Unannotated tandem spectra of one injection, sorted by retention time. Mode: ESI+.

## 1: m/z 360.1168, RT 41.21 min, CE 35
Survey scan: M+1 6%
   Peak m/z  norm. int.
   345.1495         100
   344.1679          10
   346.1990           6

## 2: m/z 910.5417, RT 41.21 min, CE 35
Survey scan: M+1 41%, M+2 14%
   Peak m/z  norm. int.
   684.2213         100
   683.1879          44
   631.3201          42
   865.2422          41
   651.4850          40
   730.1631          25
   822.7629          21
   551.1057          21
   748.2940          20
   864.1603          14
   738.0351          12
   852.3953          12
   818.2485          11
   490.0999          10
   404.4375           9
   653.0139           9
   292.0476           9
   892.4537           8

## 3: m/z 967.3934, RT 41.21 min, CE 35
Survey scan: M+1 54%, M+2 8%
   Peak m/z  norm. int.
   936.1158         100
   767.4268          93
   852.6663          89
   853.5568          86
   880.5215          83
   949.2200          79
   501.3826          58
   684.1224          56
   881.5949          56
   429.2273          51
   737.5883          46
   506.0466          35
   838.5958          31
   315.2147          28
   803.1837          27
   529.0015          26
   863.6680          23
   687.5412          21

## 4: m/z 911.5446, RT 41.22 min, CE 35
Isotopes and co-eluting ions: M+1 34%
   Peak m/z  norm. int.
   685.4290         100
   626.3975          88
   683.7331          61
   394.2247          56
   633.6172          47
   893.1754          43
   782.5707          41
   619.4172          40
   613.2360          37
   731.5140          34
   631.3922          31
   456.0439          31
   894.2382          26
   723.6246          25
   681.5408          24
   852.6199          24
   282.0814          23
   430.9570          21

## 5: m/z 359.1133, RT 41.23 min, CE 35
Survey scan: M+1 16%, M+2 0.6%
   Peak m/z  norm. int.
   344.0712         100
   345.1997           8

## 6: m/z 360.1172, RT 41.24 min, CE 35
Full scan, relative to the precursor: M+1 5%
   Peak m/z  norm. int.
   345.1128         100
   344.0860           9
   346.1465           6

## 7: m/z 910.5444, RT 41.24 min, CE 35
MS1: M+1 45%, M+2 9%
   Peak m/z  norm. int.
   631.4332         100
   684.5269          58
   683.3222          49
   626.8018          45
   583.2577          44
   609.1691          43
   865.4435          43
   291.0842          30
   892.9273          20
   711.4068          19
   681.3425          17
   774.3739          15
   818.2449          14
   852.2680          13
   487.3854          10
   812.9767          10
   544.2251           9
   808.7132           8

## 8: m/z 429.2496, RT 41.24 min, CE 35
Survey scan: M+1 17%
   Peak m/z  norm. int.
   341.2580         100
   127.1278          57
   414.0651          50
   285.2227          44
   197.0794          27
   401.3768          12
   131.1520           9
   411.3267           8
   224.1376           7
   383.1975           6
   415.0717           6
   283.1393           5
   420.3198           4
   323.0689           4
   312.9584           4
   384.9854           3
   252.9724           3
   256.8774           3

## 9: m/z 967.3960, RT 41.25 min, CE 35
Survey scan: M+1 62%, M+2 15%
   Peak m/z  norm. int.
   801.3388         100
   881.6180          98
   769.6400          87
   949.7077          50
   863.7940          49
   411.2310          47
   559.2772          23
   819.2158          23
   803.7739          21
   683.1834          21
   741.6856          20
   592.2920          19
   625.0900          18
   723.4218          18
   361.0251          17
   783.3614          15
   695.1940          15
   626.6614          14

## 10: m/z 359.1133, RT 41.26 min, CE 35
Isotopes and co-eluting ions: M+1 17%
   Peak m/z  norm. int.
   344.1431         100
   345.1367           9

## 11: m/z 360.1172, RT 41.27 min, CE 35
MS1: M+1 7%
   Peak m/z  norm. int.
   345.1319         100
   344.0992           9
   346.1969           6

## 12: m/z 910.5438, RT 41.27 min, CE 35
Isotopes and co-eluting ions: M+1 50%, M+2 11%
   Peak m/z  norm. int.
   631.3490         100
   748.4765          87
   722.0862          74
   684.3487          67
   852.6678          60
   891.4487          38
   632.3103          36
   683.4021          26
   585.4321          23
   471.1607          21
   874.4398          18
   626.5210          17
   769.5211          16
   798.8401          16
   823.9549          15
   810.3293          13
   323.3425          12
   639.1575          12

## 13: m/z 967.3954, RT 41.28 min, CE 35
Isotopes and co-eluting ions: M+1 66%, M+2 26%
   Peak m/z  norm. int.
   881.8099         100
   854.4900          84
   683.3997          76
   863.4095          71
   835.2841          69
   750.4029          66
   878.9131          65
   684.2552          65
   906.4721          63
   685.4487          57
   715.3353          42
   910.4526          39
   749.4261          30
   931.5729          30
   880.8187          28
   852.6016          28
   949.1096          26
   471.0184          26

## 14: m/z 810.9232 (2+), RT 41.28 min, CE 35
   Peak m/z  norm. int.
   736.5591         100
   680.0776          51
  1164.5284          17
   788.0948          17
   666.1094          13
  1165.5061           9
   793.4789           9
  1065.4141           7
  1221.5215           7
   727.7806           7
   737.4355           7
   723.0204           7
   722.3384           7
   994.3101           4
   681.0140           4
  1222.5255           4
  1066.4551           4
   788.9169           3

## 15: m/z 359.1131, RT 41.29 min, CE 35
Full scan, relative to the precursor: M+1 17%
   Peak m/z  norm. int.
   344.0862         100
   345.1383           8
   329.0668           1

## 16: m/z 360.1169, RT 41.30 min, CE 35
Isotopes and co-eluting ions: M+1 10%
   Peak m/z  norm. int.
   345.1763         100
   344.1891           8
   346.2390           5

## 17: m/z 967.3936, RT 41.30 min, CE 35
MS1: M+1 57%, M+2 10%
   Peak m/z  norm. int.
   853.6170         100
   832.0595          35
   719.3043          35
   862.3098          32
   872.0817          28
   811.5512          22
   553.6703          21
   686.6249          21
   488.3761          20
   683.4056          20
   329.2676          19
   420.3078          19
   750.2829          18
   863.5464          18
   880.7307          18
   696.0375          18
   685.1891          17
   531.3248          16

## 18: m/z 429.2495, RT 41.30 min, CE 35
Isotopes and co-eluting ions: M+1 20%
   Peak m/z  norm. int.
   341.2023         100
   196.9429          88
   285.1312          71
   127.1377          45
   322.9949          11
   131.1427           9
   253.1635           8
   215.1360           5
   266.8272           3
   383.1865           2
   322.2937           2
   234.9337           1
   169.0452           1
   414.1845           1
   359.1172           1

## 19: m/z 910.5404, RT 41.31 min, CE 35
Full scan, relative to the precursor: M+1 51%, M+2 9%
   Peak m/z  norm. int.
   684.0905         100
   865.1362          75
   683.1813          60
   631.3887          50
   500.0760          46
   880.7803          38
   860.1215          38
   431.8013          36
   852.7109          34
   630.4398          29
   747.0184          25
   318.2991          25
   586.2393          24
   876.1273          24
   651.4760          22
   698.4418          16
   766.2592          15
   343.2024          14

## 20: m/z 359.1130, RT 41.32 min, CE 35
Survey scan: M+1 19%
   Peak m/z  norm. int.
   344.1305         100
   345.2143           9

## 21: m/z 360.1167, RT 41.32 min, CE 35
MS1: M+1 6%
   Peak m/z  norm. int.
   345.0822         100
   344.0792           9
   346.1929           6

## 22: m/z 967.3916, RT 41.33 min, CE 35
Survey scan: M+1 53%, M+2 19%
   Peak m/z  norm. int.
   853.5547         100
   685.6191          69
   948.5762          44
   863.6166          42
   877.0512          41
   921.0282          38
   899.2737          36
   861.4014          34
   592.2441          33
   750.4419          33
   740.9974          30
   743.8226          27
   882.0024          25
   328.1028          19
   731.3738          18
   804.4281          15
   802.6755          14
   833.2354          13

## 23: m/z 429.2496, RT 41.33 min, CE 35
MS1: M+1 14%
   Peak m/z  norm. int.
   341.1345         100
   197.0555          92
   285.1557          62
   127.0261          47
   322.9761          17
   253.2230          11
   131.1247           9
   411.0767           5
   267.0485           4
   368.9474           3
   215.1148           3
   414.0139           2
   327.3258           2
   302.8978           2
   383.3051           2

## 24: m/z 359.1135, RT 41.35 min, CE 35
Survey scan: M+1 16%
   Peak m/z  norm. int.
   344.1356         100
   345.1524           9

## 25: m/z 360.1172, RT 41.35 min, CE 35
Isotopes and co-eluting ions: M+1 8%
   Peak m/z  norm. int.
   345.1488         100
   344.1345           8
   346.1255           6

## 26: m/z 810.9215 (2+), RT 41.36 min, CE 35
   Peak m/z  norm. int.
   736.5058         100
   680.1416          57
  1164.4144          18
   666.1163          16
   788.1165          16
  1165.4893          12
   737.3712          11
   722.5795          11
  1221.4801           7
  1065.4771           7
   727.8239           6
   793.7086           6
   793.0079           5
  1222.4033           4
   788.9799           4
  1066.4636           4
   994.4180           4
   308.2001           4

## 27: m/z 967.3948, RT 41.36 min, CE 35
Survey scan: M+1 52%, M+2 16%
   Peak m/z  norm. int.
   683.5854         100
   685.4003          88
   865.0978          78
   684.4885          64
   872.1238          53
   627.5603          51
   908.1777          50
   625.8629          45
   802.6306          44
   881.7131          39
   861.2213          38
   920.8145          36
   948.6923          35
   786.8980          34
   768.2628          25
   930.2980          25
   313.0562          24
   881.0164          23

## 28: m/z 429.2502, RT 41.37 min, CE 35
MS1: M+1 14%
   Peak m/z  norm. int.
   341.2442         100
   285.1354          51
   197.0806          50
   127.0981          48
   131.1285           9
   215.0642           7
   383.1839           6
   369.1075           6
   253.0011           6
   410.7559           5
   385.3620           5
   411.3867           4
   322.8649           4
   414.0009           4
   333.6642           4
   387.7756           3
   233.1127           3
   243.0046           3

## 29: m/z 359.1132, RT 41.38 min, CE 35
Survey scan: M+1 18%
   Peak m/z  norm. int.
   344.1326         100
   345.1193           9

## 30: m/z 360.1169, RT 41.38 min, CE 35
   Peak m/z  norm. int.
   345.1638         100
   344.1700           8
   346.2079           7
   330.2520           1

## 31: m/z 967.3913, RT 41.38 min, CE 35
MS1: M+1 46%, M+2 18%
   Peak m/z  norm. int.
   684.2465         100
   686.5336          83
   767.8021          72
   740.7652          65
   930.8191          64
   949.1754          42
   685.3358          41
   699.8652          31
   935.4722          27
   881.5899          26
   794.5345          26
   673.4331          21
   821.3977          20
   853.6936          19
   625.0877          17
   608.9827          16
   863.4640          15
   750.4828          13

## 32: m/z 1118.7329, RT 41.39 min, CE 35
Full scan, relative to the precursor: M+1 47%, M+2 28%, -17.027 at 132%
   Peak m/z  norm. int.
   908.7552         100
  1091.6593          25
   648.1338          23
   610.3082          19
   430.4277          18
   608.9443          14
   803.2264          12
   847.9740          11
   941.1752           6
  1082.1191           6
  1074.7916           4

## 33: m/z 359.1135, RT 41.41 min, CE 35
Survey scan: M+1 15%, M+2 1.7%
   Peak m/z  norm. int.
   344.0818         100
   345.1323           8

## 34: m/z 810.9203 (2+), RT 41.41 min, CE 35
   Peak m/z  norm. int.
   736.3873         100
   737.0839          59
   679.8787          53
   680.4867          31
  1164.5266          26
   788.0873          25
   666.1017          19
   722.6038          19
  1165.5226          13
   793.2101          13
  1221.5212          12
  1065.4604          12
   727.7916           9
  1222.4943           8
   788.9630           6
   994.3665           6
   793.9382           5
   801.8741           5

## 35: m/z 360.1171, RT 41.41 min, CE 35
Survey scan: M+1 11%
   Peak m/z  norm. int.
   345.1539         100
   344.3045          12
   346.1727           6

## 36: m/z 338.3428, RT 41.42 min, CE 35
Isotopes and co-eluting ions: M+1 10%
   Peak m/z  norm. int.
   321.2523         100
   303.3021          76
   282.3041           7
   163.1687           6
   240.1628           5
   268.2587           5
   254.2776           5
   212.1818           5
   198.1865           4
   233.2945           3
   125.1012           3
   156.0498           3
   139.1017           3
   128.1678           3
   170.1691           3
   195.2320           3
   153.0801           2
   247.3050           2

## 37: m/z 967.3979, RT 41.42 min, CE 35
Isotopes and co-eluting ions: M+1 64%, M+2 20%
   Peak m/z  norm. int.
   948.5095         100
   847.2575          95
   686.3062          84
   683.4788          70
   723.5119          69
   750.5942          66
   743.2579          65
   881.4156          57
   826.1934          45
   441.0394          41
   922.8362          39
   675.2921          36
   396.1846          36
   876.6895          35
   654.2288          31
   685.4579          31
   464.2364          26
   739.3254          25

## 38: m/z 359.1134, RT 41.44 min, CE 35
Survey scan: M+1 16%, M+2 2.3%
   Peak m/z  norm. int.
   344.1491         100
   345.1257           8
   329.0482           1

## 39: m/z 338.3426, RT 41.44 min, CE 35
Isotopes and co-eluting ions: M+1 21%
   Peak m/z  norm. int.
   321.2387         100
   303.3287          76
   254.3073           8
   240.2760           8
   268.3145           6
   135.1682           5
   184.2173           4
   219.2407           3
   247.2062           3
   205.2241           3
   191.2372           3
   109.0405           3
   233.2185           3
   121.1292           2
   139.0341           2
   207.1492           2
   156.1925           2
   153.1661           2

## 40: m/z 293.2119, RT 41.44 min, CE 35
   Peak m/z  norm. int.
   275.1886         100
   171.0658          15
   257.1966           5
   169.0514           4
   125.0907           1
   145.1803           1
   133.1563           1

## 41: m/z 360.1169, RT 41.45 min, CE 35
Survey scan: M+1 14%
   Peak m/z  norm. int.
   345.1247         100
   344.3032          12
   346.1083           3

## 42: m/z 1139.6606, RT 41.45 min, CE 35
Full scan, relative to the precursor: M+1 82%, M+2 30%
   Peak m/z  norm. int.
  1081.5439         100
  1121.5773          39
  1010.5709           5
  1053.5334           3
  1082.4824           3
  1111.6318           2
   914.5165           2
  1122.6593           1

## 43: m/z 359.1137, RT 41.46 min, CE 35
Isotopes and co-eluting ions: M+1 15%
   Peak m/z  norm. int.
   344.0702         100
   345.2185           9

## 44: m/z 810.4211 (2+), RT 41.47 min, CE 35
   Peak m/z  norm. int.
   736.3143         100
   736.9699          90
   679.8186          51
   680.5108          36
  1164.4598          29
   788.0197          27
  1165.5521          18
  1065.3982          15
   666.5706          15
   722.3483          14
   665.8118          12
   793.7543          10
   723.1160           9
  1221.4635           8
   792.8428           8
  1222.4825           6
   727.5283           6
   994.4495           5

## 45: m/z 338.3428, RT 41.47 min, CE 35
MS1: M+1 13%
   Peak m/z  norm. int.
   321.2691         100
   303.3672          72
   226.2628           7
   254.2495           7
   149.1541           6
   198.2032           4
   212.1242           4
   156.1939           4
   205.2558           3
   114.1285           3
   247.2210           2
   223.1535           2
   207.2149           2
   219.2437           2
   233.2796           2
   251.2479           2
   195.1330           2
   193.2367           1

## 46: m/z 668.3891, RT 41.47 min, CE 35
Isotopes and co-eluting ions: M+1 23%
   Peak m/z  norm. int.
   470.7623         100
   299.1562          72
   475.3272           5
   369.1587           4
   471.5350           4
   506.0823           3
   632.1183           2
   285.0636           2
   651.3549           2
   595.6987           2
   383.2808           2
   615.0020           1
   650.7017           1
   457.1857           1

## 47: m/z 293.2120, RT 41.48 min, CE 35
   Peak m/z  norm. int.
   275.2371         100
   171.0244          12
   169.0069           5
   257.1216           4
   125.1655           2
   107.1338           1
   153.1803           1
   239.1493           1

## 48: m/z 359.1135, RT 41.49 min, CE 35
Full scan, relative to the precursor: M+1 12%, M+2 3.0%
   Peak m/z  norm. int.
   344.1207         100
   345.1606           9

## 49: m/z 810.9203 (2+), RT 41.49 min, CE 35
   Peak m/z  norm. int.
   736.2598         100
   736.9645          95
   679.8063          56
   680.4565          48
   788.0825          31
  1164.5023          29
   666.0417          22
  1165.4869          16
   793.1868          15
  1065.4341          12
  1221.4813          12
   723.1461          11
   722.3148          10
  1222.5487          10
   727.9775           8
  1066.4844           8
   801.6229           7
   994.5025           7

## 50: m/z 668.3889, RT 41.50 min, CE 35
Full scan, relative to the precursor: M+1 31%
   Peak m/z  norm. int.
   470.9795         100
   299.1931          96
   470.0706          16
   475.1444           7
   506.2880           6
   369.3054           4
   505.6059           2
   285.2262           2
   632.9182           2
   570.5867           1
   614.8341           1

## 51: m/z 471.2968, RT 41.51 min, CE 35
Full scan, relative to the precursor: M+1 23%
   Peak m/z  norm. int.
   299.1487         100
   383.2547          70
   369.1655          60
   197.0433          36
   342.7088          17
   211.1518          15
   453.0564          13
   155.1594          11
   340.3120           9
   382.6526           8
   215.0117           7
   461.9034           7
   305.2930           6
   390.3681           6
   313.3135           5
   326.9469           5
   418.9864           5
   343.8112           5

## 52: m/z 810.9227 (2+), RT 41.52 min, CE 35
   Peak m/z  norm. int.
   736.9619         100
   736.2690          98
   680.0799          83
   788.0326          33
  1164.4666          28
   666.1177          21
   723.0118          17
  1165.5710          15
   793.7217          13
  1065.3982          12
   722.3378          11
  1221.5887          11
  1222.5112           8
   728.0839           8
   680.8644           7
   994.4554           7
  1066.4805           6
   308.2282           6

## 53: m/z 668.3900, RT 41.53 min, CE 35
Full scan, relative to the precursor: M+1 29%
   Peak m/z  norm. int.
   470.8792         100
   299.1258          76
   469.7012           7
   506.1447           5
   369.2673           4
   475.3121           2
   285.1450           2
   383.2975           2
   650.7312           2
   452.7071           1
   613.9461           1
   632.4426           1
   587.4661           1

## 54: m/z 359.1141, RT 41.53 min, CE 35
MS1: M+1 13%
   Peak m/z  norm. int.
   344.1230         100
   345.1031           8
   329.1369           1

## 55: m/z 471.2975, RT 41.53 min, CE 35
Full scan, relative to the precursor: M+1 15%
   Peak m/z  norm. int.
   299.0628         100
   369.2253          63
   383.1324          52
   197.0935          28
   211.1045          12
   453.1063          12
   155.1544          10
   281.1648          10
   343.3051           5
   215.1168           5
   323.3348           4
   327.0090           4
   365.0709           4
   270.2797           3
   441.2154           3
   314.2942           3
   421.2000           3
   307.0831           2

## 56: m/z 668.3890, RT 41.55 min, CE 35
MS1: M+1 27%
   Peak m/z  norm. int.
   470.8071         100
   299.1301          73
   470.0942          10
   506.0889           7
   369.1648           4
   475.1541           2
   383.1686           2
   650.0845           1
   453.0489           1
   285.1528           1
   468.9997           1

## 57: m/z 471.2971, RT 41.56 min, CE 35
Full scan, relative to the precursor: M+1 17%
   Peak m/z  norm. int.
   299.1525         100
   369.2591          63
   383.2578          61
   197.0645          27
   281.0291          20
   453.1983          11
   210.9992           9
   389.9603           7
   155.1026           7
   342.7026           6
   327.2476           6
   429.9702           5
   452.4421           5
   462.9719           5
   351.2248           4
   352.0535           3
   306.2619           3
   461.3789           3

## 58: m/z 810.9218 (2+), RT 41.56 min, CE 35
   Peak m/z  norm. int.
   736.5683         100
   680.0410          58
  1164.4847          20
   737.4592          13
   787.8453          13
   788.5314          13
   722.6153          12
   666.0107          11
  1165.4922          10
  1065.4092           9
   793.2256           8
  1221.4580           7
   680.9573           6
  1222.5123           5
   994.3953           4
   727.6934           4
   308.2458           4
   793.9993           4

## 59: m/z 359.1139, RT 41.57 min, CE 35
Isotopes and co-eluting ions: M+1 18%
   Peak m/z  norm. int.
   344.1292         100
   345.1047           8

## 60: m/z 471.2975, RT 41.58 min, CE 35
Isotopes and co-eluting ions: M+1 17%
   Peak m/z  norm. int.
   299.1115         100
   383.2284          72
   369.1945          67
   197.0384          38
   211.0379          21
   342.6775          12
   461.9796          10
   215.0406           8
   453.0205           6
   351.0876           5
   281.3047           4
   314.2803           4
   327.0173           4
   331.7014           3
   430.1640           3
   406.8465           3
   390.2318           3
   339.6912           3

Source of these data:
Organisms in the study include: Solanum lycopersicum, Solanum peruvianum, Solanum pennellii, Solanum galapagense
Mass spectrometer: LTQ-FT (Thermo Fisher Scientific)
Run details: organism: Solanum pennellii; tissue: fruit; cultivar: LA0716
Dataset: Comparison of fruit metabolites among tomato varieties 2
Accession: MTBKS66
